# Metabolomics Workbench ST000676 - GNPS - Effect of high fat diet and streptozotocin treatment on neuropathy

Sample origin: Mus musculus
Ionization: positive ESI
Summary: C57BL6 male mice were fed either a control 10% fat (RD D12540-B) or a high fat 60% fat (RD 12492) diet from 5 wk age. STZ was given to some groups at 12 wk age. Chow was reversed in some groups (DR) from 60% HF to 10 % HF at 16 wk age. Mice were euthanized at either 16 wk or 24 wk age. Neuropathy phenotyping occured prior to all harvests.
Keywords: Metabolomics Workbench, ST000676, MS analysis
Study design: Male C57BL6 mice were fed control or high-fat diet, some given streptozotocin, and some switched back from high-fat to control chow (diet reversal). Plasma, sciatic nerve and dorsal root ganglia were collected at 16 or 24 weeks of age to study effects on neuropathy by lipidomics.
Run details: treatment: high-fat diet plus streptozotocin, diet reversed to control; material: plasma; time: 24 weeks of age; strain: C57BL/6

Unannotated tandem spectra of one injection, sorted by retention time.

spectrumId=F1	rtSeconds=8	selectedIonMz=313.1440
# Mass	Int. [%]
59.062	2
65.038	2
91.053	81
121.026	2
128.032	1
128.951	1
149.020	100
205.082	30
212.122	2
239.068	5
271.936	3
277.187	1
295.196	1
296.215	1

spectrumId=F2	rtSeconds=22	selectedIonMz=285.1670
# Mass	Int. [%]
71.037	14
73.035	5
88.062	12
104.991	6
120.964	9
142.083	10
155.029	16
177.040	30
179.037	43
201.119	6
202.965	25
225.033	9
229.101	10
285.163	100

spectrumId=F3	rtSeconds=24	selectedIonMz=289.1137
# Mass	Int. [%]
61.999	3
87.976	3
105.003	30
112.895	31
114.892	38
116.889	7
138.938	4
172.849	4
190.824	4
202.112	2
206.981	11
207.012	9
207.040	2
289.113	100

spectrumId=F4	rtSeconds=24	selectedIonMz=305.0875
# Mass	Int. [%]
112.894	18
114.892	8
120.976	39
138.936	3
140.935	8
170.853	2
206.982	2
207.011	3
222.938	4
222.986	4
244.785	2
246.784	2
261.097	2
305.086	100

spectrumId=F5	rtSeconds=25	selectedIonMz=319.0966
# Mass	Int. [%]
96.922	1
112.895	2
136.939	25
138.938	45
168.949	1
218.944	12
220.942	24
234.916	1
236.884	2
236.916	14
244.788	1
258.982	4
274.907	1
319.098	100

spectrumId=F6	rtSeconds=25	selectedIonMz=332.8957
# Mass	Int. [%]
136.939	100
168.949	2
234.917	80
332.895	33

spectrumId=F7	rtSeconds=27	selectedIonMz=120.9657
# Mass	Int. [%]
61.067	23
65.039	1
65.043	7
77.042	3
79.079	2
79.991	17
91.051	2
91.063	4
93.029	5
93.070	1
120.966	100

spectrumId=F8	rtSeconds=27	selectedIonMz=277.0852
# Mass	Int. [%]
96.924	1
112.895	29
115.039	1
136.942	3
157.052	1
194.043	1
194.904	1
195.037	1
199.031	1
217.084	1
218.988	1
231.142	1
277.083	100

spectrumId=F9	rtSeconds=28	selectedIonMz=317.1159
# Mass	Int. [%]
90.976	1
135.082	1
136.939	25
148.938	1
166.948	1
196.956	1
218.943	14
234.917	5
256.981	2
300.152	1
317.116	100

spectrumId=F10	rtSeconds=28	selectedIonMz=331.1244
# Mass	Int. [%]
104.992	98
166.950	3
181.066	1
207.047	2
225.054	2
251.036	2
269.045	3
271.103	100
287.054	5
331.125	76

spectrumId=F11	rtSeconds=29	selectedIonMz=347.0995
# Mass	Int. [%]
120.966	100
287.077	81
303.032	2
347.099	46

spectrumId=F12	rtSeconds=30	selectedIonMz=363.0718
# Mass	Int. [%]
114.892	3
136.939	100
258.031	2
302.023	4
303.052	30
346.015	16
363.073	23

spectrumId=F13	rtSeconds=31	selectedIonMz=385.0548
# Mass	Int. [%]
112.897	2
136.939	23
265.087	3
303.051	28
303.093	4
303.119	9
317.115	5
323.999	4
325.035	21
325.105	6
340.973	2
347.021	2
367.999	6
385.053	100

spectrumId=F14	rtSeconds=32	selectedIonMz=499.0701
# Mass	Int. [%]
112.895	13
425.138	100
499.070	26

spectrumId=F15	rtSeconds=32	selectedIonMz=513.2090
# Mass	Int. [%]
287.077	87
287.161	12
437.195	23
439.202	2
453.010	2
453.170	100
455.170	36
511.493	2

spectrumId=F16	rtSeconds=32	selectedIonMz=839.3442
# Mass	Int. [%]
425.136	69
451.731	2
453.167	100
839.343	12

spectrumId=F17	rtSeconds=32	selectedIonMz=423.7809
# Mass	Int. [%]
114.892	20
196.878	18
307.910	29
319.926	90
323.044	34
323.058	30
341.054	19
346.009	31
347.023	31
363.066	20
363.920	56
364.072	100
379.927	41
383.059	49

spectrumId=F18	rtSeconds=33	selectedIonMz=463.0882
# Mass	Int. [%]
162.953	6
237.008	4
237.044	6
237.084	4
342.023	4
343.025	5
343.045	5
400.968	13
418.927	6
419.117	5
445.000	4
445.085	5
446.125	6
463.095	100

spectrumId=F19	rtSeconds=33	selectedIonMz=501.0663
# Mass	Int. [%]
112.895	2
114.893	13
275.061	2
275.100	4
371.237	5
425.137	100
427.138	32
438.983	2
456.994	1
483.020	1
483.280	4
501.073	34

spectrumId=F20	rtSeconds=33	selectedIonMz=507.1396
# Mass	Int. [%]
112.893	1
281.090	2
409.173	3
425.136	100
439.207	1
447.117	1
463.096	2
490.161	1
507.142	14

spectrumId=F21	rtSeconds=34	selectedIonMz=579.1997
# Mass	Int. [%]
121.002	1
146.983	2
164.935	1
301.141	9
341.077	3
353.027	9
353.105	5
437.195	6
453.168	37
454.170	3
475.150	100
519.208	3
579.208	21

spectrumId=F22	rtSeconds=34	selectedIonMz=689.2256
# Mass	Int. [%]
243.057	4
409.163	13
410.162	2
411.168	4
415.203	2
425.136	100
437.193	33
439.197	3
453.168	32
454.166	3
455.169	5
462.909	2
463.092	2
672.187	2

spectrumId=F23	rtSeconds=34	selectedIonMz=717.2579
# Mass	Int. [%]
437.194	13
438.197	3
439.201	4
453.168	100
717.258	15

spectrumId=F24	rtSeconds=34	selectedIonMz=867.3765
# Mass	Int. [%]
451.731	6
453.168	100
454.064	13
454.252	2
454.398	18
454.724	28
454.885	9
455.066	8
867.373	14

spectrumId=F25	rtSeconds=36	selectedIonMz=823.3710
# Mass	Int. [%]
409.163	25
437.195	100
453.170	2
823.371	34

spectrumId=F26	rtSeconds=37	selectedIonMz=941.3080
# Mass	Int. [%]
112.895	2
437.195	5
453.167	100
511.124	2
526.199	3
527.103	72
527.179	4
527.223	3
527.280	2
527.334	2
881.095	3
881.225	2
881.264	3
941.309	72

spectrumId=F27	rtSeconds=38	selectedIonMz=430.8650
# Mass	Int. [%]
105.069	4
119.084	9
120.088	5
133.064	100
135.079	3
261.106	6
279.124	21
280.129	4
297.131	77
396.196	3
413.186	4
413.211	3
414.203	16
415.213	9

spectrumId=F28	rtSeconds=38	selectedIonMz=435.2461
# Mass	Int. [%]
119.085	26
120.088	24
121.090	6
135.078	9
136.083	9
137.085	4
229.002	3
282.141	2
283.143	4
284.148	4
400.208	2
417.218	5
418.222	100
435.248	26

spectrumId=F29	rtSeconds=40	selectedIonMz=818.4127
# Mass	Int. [%]
105.069	1
119.084	9
135.078	2
267.123	1
281.138	5
295.118	2
387.185	27
397.204	1
404.210	14
415.213	100
432.240	57
818.421	34

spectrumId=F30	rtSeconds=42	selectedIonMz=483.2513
# Mass	Int. [%]
69.045	22
119.085	11
135.080	4
281.136	3
331.132	2
332.137	4
378.100	2
388.209	2
410.117	2
415.212	27
423.224	1
434.157	5
466.185	26
483.251	100

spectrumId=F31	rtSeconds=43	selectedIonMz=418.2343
# Mass	Int. [%]
119.085	100
120.088	89
121.091	29
122.094	4
133.065	6
135.079	14
136.083	9
137.086	5
191.103	5
209.115	4
249.113	4
267.121	4
383.227	4
400.206	5

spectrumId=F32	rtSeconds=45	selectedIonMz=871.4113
# Mass	Int. [%]
437.196	1
453.168	11
454.170	27
455.170	79
456.171	100
457.174	58

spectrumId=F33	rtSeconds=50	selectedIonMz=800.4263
# Mass	Int. [%]
119.085	8
135.079	2
281.138	6
295.115	1
313.121	9
369.182	52
386.208	35
397.197	2
415.212	100
432.237	34
800.415	37

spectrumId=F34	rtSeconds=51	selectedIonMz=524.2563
# Mass	Int. [%]
331.130	10
339.039	1
377.092	5
387.194	8
395.102	16
433.155	7
451.165	100
507.229	8
524.257	26

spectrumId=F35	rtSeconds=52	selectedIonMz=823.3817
# Mass	Int. [%]
407.185	6
408.187	9
409.171	42
437.195	100
438.199	11
439.201	8
453.168	14
454.174	7
455.171	15
823.379	89

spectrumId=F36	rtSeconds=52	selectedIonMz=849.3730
# Mass	Int. [%]
119.084	3
120.088	1
415.213	10
416.216	19
417.218	20
418.222	9
432.239	3
433.242	6
434.246	6
435.163	100
435.247	3
437.194	40
453.168	10
849.378	51

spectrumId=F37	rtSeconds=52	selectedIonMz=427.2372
# Mass	Int. [%]
59.063	20
89.060	1
119.086	1
133.085	1
215.048	1
283.175	1
284.179	1
307.198	1
344.982	1
365.214	1
391.329	2
410.298	1
410.326	5
427.233	100

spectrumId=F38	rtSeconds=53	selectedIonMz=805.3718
# Mass	Int. [%]
391.177	13
407.181	1
421.222	1
437.195	100
453.172	1
805.367	42

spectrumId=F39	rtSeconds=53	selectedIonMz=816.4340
# Mass	Int. [%]
119.085	8
133.063	7
135.080	2
235.134	2
251.127	44
281.140	5
295.118	1
367.194	3
385.200	44
397.204	1
402.228	27
415.212	100
432.238	38
816.436	34

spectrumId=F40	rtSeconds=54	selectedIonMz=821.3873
# Mass	Int. [%]
407.136	4
407.184	71
437.195	100
453.169	37
821.390	57

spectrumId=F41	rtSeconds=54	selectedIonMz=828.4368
# Mass	Int. [%]
119.084	12
135.080	1
207.100	2
217.122	2
247.132	2
263.127	13
397.202	91
414.228	100
415.213	30
432.239	17
437.192	3
438.193	2
460.267	2
828.438	41

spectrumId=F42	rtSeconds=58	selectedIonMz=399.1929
# Mass	Int. [%]
83.049	3
85.028	2
119.085	21
135.077	3
175.013	4
227.046	7
235.145	5
253.159	2
283.111	6
287.069	16
298.173	2
317.113	14
343.132	100
399.195	83

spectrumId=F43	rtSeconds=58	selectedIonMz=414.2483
# Mass	Int. [%]
95.049	3
107.085	5
119.085	83
129.054	4
133.064	7
135.080	19
157.098	2
159.116	4
199.111	3
207.100	4
217.121	4
247.133	5
263.128	44
397.202	100

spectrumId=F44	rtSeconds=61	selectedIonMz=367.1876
# Mass	Int. [%]
88.075	4
88.112	100
89.115	34
133.066	8
147.109	2
199.115	2
217.121	8
280.101	3
311.211	2
322.312	8
322.995	3
323.017	3
332.259	4
349.222	2

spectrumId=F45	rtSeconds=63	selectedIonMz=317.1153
# Mass	Int. [%]
57.073	2
81.071	2
141.126	2
208.178	2
246.228	5
254.255	4
256.966	5
264.238	10
281.248	5
282.249	76
299.245	2
299.259	4
300.260	40
317.114	100

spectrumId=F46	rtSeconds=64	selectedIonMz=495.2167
# Mass	Int. [%]
86.096	2
104.107	11
105.110	3
124.999	5
184.073	88
185.075	27
312.262	4
476.313	2
477.316	31
495.213	100

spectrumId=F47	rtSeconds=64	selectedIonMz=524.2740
# Mass	Int. [%]
105.069	1
313.122	2
331.131	6
377.085	2
383.260	19
387.188	2
395.101	20
433.166	4
451.164	60
465.268	2
506.261	7
507.221	9
507.379	2
524.276	100

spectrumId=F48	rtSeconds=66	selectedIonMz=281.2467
# Mass	Int. [%]
57.072	6
81.069	4
83.084	5
95.085	6
133.062	7
135.078	6
149.023	58
150.025	81
151.026	100
206.087	7
207.091	21
245.224	7
263.239	7
281.247	34

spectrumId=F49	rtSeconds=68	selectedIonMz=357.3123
# Mass	Int. [%]
59.061	95
130.070	6
190.135	7
227.045	18
228.051	12
256.964	20
283.110	12
284.112	33
339.171	8
340.176	50
340.231	10
340.361	11
341.090	27
357.308	100

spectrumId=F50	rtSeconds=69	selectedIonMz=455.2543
# Mass	Int. [%]
59.062	41
119.085	1
176.988	1
392.941	1
395.154	1
397.210	1
420.271	1
438.340	1
455.257	100

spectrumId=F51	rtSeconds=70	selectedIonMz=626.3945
# Mass	Int. [%]
104.107	2
184.073	15
550.330	6
568.341	100
626.395	15

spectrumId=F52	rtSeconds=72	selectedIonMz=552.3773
# Mass	Int. [%]
104.107	2
184.073	11
476.313	7
494.327	100
552.381	16

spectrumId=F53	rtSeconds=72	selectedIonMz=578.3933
# Mass	Int. [%]
184.072	29
502.330	4
520.341	100
531.253	1
566.320	4
578.395	18

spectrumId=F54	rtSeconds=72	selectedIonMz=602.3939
# Mass	Int. [%]
104.107	2
184.073	18
526.331	6
544.342	100
602.395	15

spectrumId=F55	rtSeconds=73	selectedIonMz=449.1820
# Mass	Int. [%]
83.051	3
117.009	11
147.020	6
149.035	2
165.029	5
197.057	2
213.001	2
243.018	24
323.171	2
361.094	7
371.201	3
393.109	4
417.159	9
449.186	100

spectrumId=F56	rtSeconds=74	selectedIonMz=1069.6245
# Mass	Int. [%]
184.073	2
526.334	3
542.317	2
543.334	2
544.342	100
550.340	1
568.342	23
1069.639	90

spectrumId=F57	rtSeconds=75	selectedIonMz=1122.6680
# Mass	Int. [%]
542.328	5
544.347	4
566.331	6
568.342	6
590.319	7
591.328	4
1064.686	41
1087.687	6
1088.709	3
1109.661	11
1110.667	9
1111.671	9
1111.709	5
1122.657	100

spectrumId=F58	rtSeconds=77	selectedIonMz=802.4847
# Mass	Int. [%]
104.106	4
184.071	10
483.250	17
484.257	6
520.341	53
521.341	14
542.323	100
543.324	32
544.339	22
545.345	5
558.300	4
566.322	21
742.288	4
802.475	73

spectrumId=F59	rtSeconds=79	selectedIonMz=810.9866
# Mass	Int. [%]
104.106	3
291.223	1
502.338	3
520.351	2
539.310	3
551.318	4
551.811	1
558.276	1
558.306	1
793.517	2
793.557	1
794.550	1
808.378	2
810.977	100

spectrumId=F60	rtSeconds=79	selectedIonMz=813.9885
# Mass	Int. [%]
104.106	4
184.075	4
483.250	20
507.247	15
508.250	2
520.343	26
521.337	2
542.323	100
543.329	8
544.343	28
566.321	53
567.323	6
568.332	8
813.977	68

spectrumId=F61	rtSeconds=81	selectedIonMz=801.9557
# Mass	Int. [%]
104.106	5
184.071	5
483.254	23
484.237	3
520.343	49
521.337	7
542.323	100
543.323	10
544.343	16
544.375	4
558.304	3
563.306	3
566.326	3
568.354	4

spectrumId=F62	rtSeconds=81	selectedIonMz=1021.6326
# Mass	Int. [%]
184.073	2
496.342	3
502.329	2
520.342	100
544.339	18
1021.632	61

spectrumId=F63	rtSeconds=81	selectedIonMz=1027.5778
# Mass	Int. [%]
361.273	6
385.273	4
484.288	2
502.293	27
508.281	3
508.335	3
520.338	3
522.348	1
525.280	1
526.293	51
544.337	1
550.363	1
1024.318	2
1027.580	100

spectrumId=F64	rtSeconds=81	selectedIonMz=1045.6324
# Mass	Int. [%]
184.073	2
502.331	2
520.342	100
526.339	2
543.328	1
544.342	59
568.343	3
1045.632	85

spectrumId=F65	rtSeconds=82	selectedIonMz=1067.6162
# Mass	Int. [%]
184.072	2
483.248	5
507.243	2
520.339	10
521.346	8
522.349	3
542.323	100
544.343	3
545.350	2
546.347	3
547.352	4
548.366	2
566.324	48
590.322	2

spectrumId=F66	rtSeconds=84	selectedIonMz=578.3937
# Mass	Int. [%]
104.107	3
184.073	11
502.331	8
520.341	100
578.395	15

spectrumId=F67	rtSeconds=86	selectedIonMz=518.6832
# Mass	Int. [%]
86.096	3
146.981	26
184.073	2
257.248	2
313.275	40
335.252	2
459.250	100
460.249	4
516.679	2

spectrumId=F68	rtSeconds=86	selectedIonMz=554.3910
# Mass	Int. [%]
184.073	39
413.272	5
478.331	4
483.251	1
496.340	100
507.257	1
542.324	6
554.392	19

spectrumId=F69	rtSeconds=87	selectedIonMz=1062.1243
# Mass	Int. [%]
104.106	5
483.251	33
484.253	6
507.246	5
518.312	10
518.330	9
519.328	9
520.343	11
542.323	100
543.323	44
566.322	16
567.321	7
1037.656	10
1038.679	6

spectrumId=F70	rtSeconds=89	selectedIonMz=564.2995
# Mass	Int. [%]
119.084	27
129.052	1
133.063	6
251.138	1
279.121	9
413.193	10
427.179	2
461.202	9
503.186	4
506.325	1
520.342	2
547.269	100
562.495	1
564.303	66

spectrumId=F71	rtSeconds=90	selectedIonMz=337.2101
# Mass	Int. [%]
59.062	100
159.122	1
171.115	2
187.111	1
254.061	1
256.961	2
279.097	12
279.230	5
319.278	2
320.147	3
337.212	58

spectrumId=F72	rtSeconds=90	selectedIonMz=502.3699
# Mass	Int. [%]
119.085	4
203.178	4
269.225	5
287.239	8
313.277	6
330.279	13
359.211	4
361.276	100
441.246	4
443.275	41
459.257	4
484.285	62
485.295	5
485.347	9

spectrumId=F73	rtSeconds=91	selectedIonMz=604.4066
# Mass	Int. [%]
104.106	1
184.073	13
528.345	5
546.357	100
604.406	20

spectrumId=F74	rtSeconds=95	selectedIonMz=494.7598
# Mass	Int. [%]
104.105	38
125.003	18
184.076	100
229.000	41
313.279	23
379.113	31
417.271	7
432.195	7
435.161	7
435.177	34
477.219	56
477.244	14
478.231	63
478.321	14

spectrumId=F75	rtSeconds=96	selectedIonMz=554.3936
# Mass	Int. [%]
104.107	3
184.073	14
313.276	1
478.331	9
496.340	100
554.395	14

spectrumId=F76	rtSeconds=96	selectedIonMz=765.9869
# Mass	Int. [%]
104.107	3
313.274	1
459.251	22
518.323	100
519.323	6
765.992	24

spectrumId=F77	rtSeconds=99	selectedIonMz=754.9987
# Mass	Int. [%]
104.107	3
184.073	5
459.249	16
478.326	5
496.340	73
497.343	5
518.323	100
519.323	6
599.439	1
754.994	16

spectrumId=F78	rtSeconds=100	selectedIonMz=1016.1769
# Mass	Int. [%]
460.251	2
496.341	12
497.344	4
518.325	8
519.329	8
520.331	5
521.337	2
522.356	4
991.669	27
992.680	22
993.681	2
1013.655	31
1014.659	27
1016.171	100

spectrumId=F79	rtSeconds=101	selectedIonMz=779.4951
# Mass	Int. [%]
104.106	3
459.250	21
460.252	8
485.263	8
486.259	3
496.341	4
497.349	2
518.325	100
519.327	55
522.357	2
544.336	46
545.341	19
545.371	2
779.501	60

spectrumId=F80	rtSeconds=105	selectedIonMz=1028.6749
# Mass	Int. [%]
184.071	1
459.249	1
478.333	1
496.340	18
518.328	4
519.334	1
522.353	8
523.360	1
544.343	4
991.672	4
1013.646	3
1017.688	18
1018.700	2
1028.673	100

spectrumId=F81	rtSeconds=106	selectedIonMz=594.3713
# Mass	Int. [%]
104.107	2
146.978	1
184.073	13
389.313	1
419.191	1
431.191	1
475.210	1
478.262	2
522.354	2
534.284	3
535.280	15
544.342	1
592.472	1
594.367	100

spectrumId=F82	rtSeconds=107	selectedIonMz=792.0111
# Mass	Int. [%]
104.107	3
133.084	5
177.112	3
459.246	7
485.266	22
486.270	3
518.322	48
522.348	4
544.341	100
545.340	6
591.359	6
592.363	19
774.572	3
792.001	45

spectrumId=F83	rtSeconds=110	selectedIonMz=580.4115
# Mass	Int. [%]
104.107	3
184.073	12
504.347	9
522.357	100
580.411	14

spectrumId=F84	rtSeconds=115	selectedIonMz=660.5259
# Mass	Int. [%]
89.060	1
133.085	3
134.089	1
177.111	2
178.114	1
184.073	1
459.281	2
460.288	8
461.285	11
477.358	1
600.443	1
601.343	2
643.489	3
660.519	100

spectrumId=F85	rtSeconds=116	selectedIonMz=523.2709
# Mass	Int. [%]
59.062	7
86.096	3
104.107	21
105.110	5
124.999	5
184.073	100
185.076	27
340.294	5
446.279	3
505.350	56
521.698	5
523.268	26

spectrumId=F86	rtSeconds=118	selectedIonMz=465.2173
# Mass	Int. [%]
119.085	8
197.074	8
220.124	22
223.146	11
235.149	100
237.167	23
259.014	5
281.109	13
299.120	11
301.144	4
313.133	15
331.145	46
448.237	14
465.216	25

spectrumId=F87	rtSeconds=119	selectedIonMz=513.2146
# Mass	Int. [%]
104.106	1
184.073	4
185.077	2
186.076	3
393.183	1
457.154	100
495.354	4
513.215	43

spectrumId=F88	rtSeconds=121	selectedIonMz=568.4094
# Mass	Int. [%]
104.107	3
184.073	11
492.347	8
510.357	100
568.411	14

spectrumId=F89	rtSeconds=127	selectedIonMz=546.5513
# Mass	Int. [%]
59.062	7
86.095	3
146.980	23
184.074	17
341.307	27
363.264	4
487.281	100
528.349	8

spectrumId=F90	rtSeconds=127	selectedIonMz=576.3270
# Mass	Int. [%]
88.112	19
119.085	11
133.064	2
235.148	1
263.129	5
307.117	1
397.203	5
411.179	2
433.158	1
531.276	32
574.499	1
576.328	100

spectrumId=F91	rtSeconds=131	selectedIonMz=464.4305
# Mass	Int. [%]
57.073	3
88.112	61
171.137	56
292.302	24
310.313	19
343.009	4
345.214	4
390.268	8
429.339	4
446.308	15
447.316	3
447.335	4
447.356	4
464.433	100
